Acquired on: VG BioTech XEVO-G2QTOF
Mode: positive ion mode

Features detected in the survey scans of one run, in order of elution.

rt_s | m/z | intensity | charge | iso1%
507 | 141.982 | 1.7e2 | - | -
508 | 140.996 | 1.5e2 | - | -
508 | 112.517 | 2.5e2 | - | -
508 | 158.987 | 1.8e2 | - | -
510 | 417.242 | 5.9e2 | - | -
510 | 158.003 | 4.3e2 | - | -
510 | 169.086 | 3.0e2 | - | -
510 | 91.503 | 2.9e2 | - | -
510 | 336.253 | 1.9e2 | - | -
510 | 224.161 | 2.9e2 | - | -
510 | 477.266 | 2.5e2 | - | -
510 | 295.228 | 1.4e2 | - | -
510 | 436.260 | 1.4e2 | - | -
510 | 435.239 | 2.7e2 | - | -
510 | 186.981 | 2.1e2 | - | -
510 | 135.083 | 1.5e2 | - | -
511 | 435.250 | 5.3e2 | - | -
511 | 491.213 | 4.0e2 | 1 | 34
511 | 470.285 | 3.8e2 | 1 | 36
511 | 498.334 | 2.5e2 | - | -
511 | 418.241 | 2.0e2 | - | -
511 | 130.007 | 1.6e2 | - | -
511 | 484.310 | 1.5e2 | - | -
511 | 451.253 | 1.5e2 | - | -
511 | 498.316 | 7.7e2 | 1 | 44
511 | 281.242 | 1.6e2 | - | -
511 | 131.534 | 1.4e2 | - | -
512 | 491.220 | 3.3e2 | 1 | 48
512 | 184.072 | 2.2e2 | - | -
512 | 128.106 | 1.4e2 | - | -
512 | 492.273 | 4.7e2 | - | -
512 | 224.165 | 4.1e2 | - | -
512 | 412.211 | 4.0e2 | - | -
512 | 470.297 | 3.2e2 | 1 | 48
513 | 452.242 | 3.3e2 | - | -
513 | 297.242 | 2.6e2 | - | -
513 | 278.632 | 1.3e2 | - | -
513 | 267.180 | 2.5e2 | - | -
513 | 278.640 | 2.0e2 | - | -
513 | 504.293 | 1.6e2 | - | -
513 | 156.992 | 1.6e2 | - | -
513 | 455.275 | 1.4e2 | - | -
514 | 279.238 | 2.2e2 | - | -
514 | 110.021 | 2.1e2 | - | -
514 | 111.524 | 1.6e2 | - | -
514 | 158.965 | 1.4e2 | - | -
515 | 337.275 | 2.6e2 | - | -
515 | 142.128 | 2.0e2 | - | -
515 | 131.535 | 1.6e2 | - | -
515 | 532.329 | 1.5e2 | - | -
515 | 186.977 | 1.7e2 | - | -
515 | 184.988 | 4.6e2 | - | -
515 | 213.182 | 1.6e2 | - | -
515 | 367.151 | 1.5e2 | - | -
515 | 128.110 | 1.3e2 | - | -
516 | 715.338 | 1.5e2 | - | -
516 | 163.039 | 1.7e2 | - | -
516 | 227.199 | 1.4e2 | - | -
517 | 353.268 | 6.6e2 | - | -
517 | 261.220 | 2.0e2 | - | -
517 | 148.057 | 1.6e2 | - | -
517 | 128.106 | 1.6e2 | - | -
518 | 111.520 | 4.1e2 | - | -
518 | 223.984 | 1.8e2 | - | -
518 | 506.320 | 1.6e2 | - | -
518 | 251.202 | 1.5e2 | - | -
519 | 437.265 | 3.3e2 | - | -
519 | 158.960 | 3.1e2 | - | -
519 | 113.015 | 2.5e2 | - | -
519 | 147.928 | 1.5e2 | - | -
519 | 515.319 | 1.4e2 | - | -
519 | 293.207 | 2.7e2 | - | -
519 | 182.960 | 2.3e2 | - | -
519 | 199.171 | 2.0e2 | - | -
519 | 163.034 | 1.5e2 | - | -
519 | 90.505 | 4.7e2 | - | -
519 | 158.002 | 3.1e2 | - | -
519 | 293.218 | 2.6e2 | - | -
519 | 110.020 | 1.9e2 | - | -
519 | 335.192 | 1.3e2 | - | -
519 | 451.249 | 1.3e2 | - | -
520 | 514.318 | 3.5e2 | - | -
520 | 169.089 | 2.2e2 | - | -
520 | 295.224 | 1.9e2 | - | -
520 | 131.535 | 1.5e2 | - | -
520 | 171.145 | 1.4e2 | - | -
520 | 188.957 | 1.4e2 | - | -
520 | 437.276 | 2.8e2 | - | -
520 | 112.517 | 1.7e2 | - | -
520 | 469.268 | 4.0e2 | - | -
520 | 186.980 | 2.4e2 | - | -
520 | 281.249 | 2.1e2 | - | -
520 | 130.006 | 1.7e2 | - | -
521 | 149.931 | 1.7e2 | - | -
521 | 94.045 | 1.4e2 | - | -
521 | 156.989 | 1.4e2 | - | -
521 | 518.332 | 6.8e2 | - | -
521 | 224.164 | 3.1e2 | - | -
521 | 335.255 | 2.6e2 | - | -
521 | 267.177 | 1.4e2 | - | -
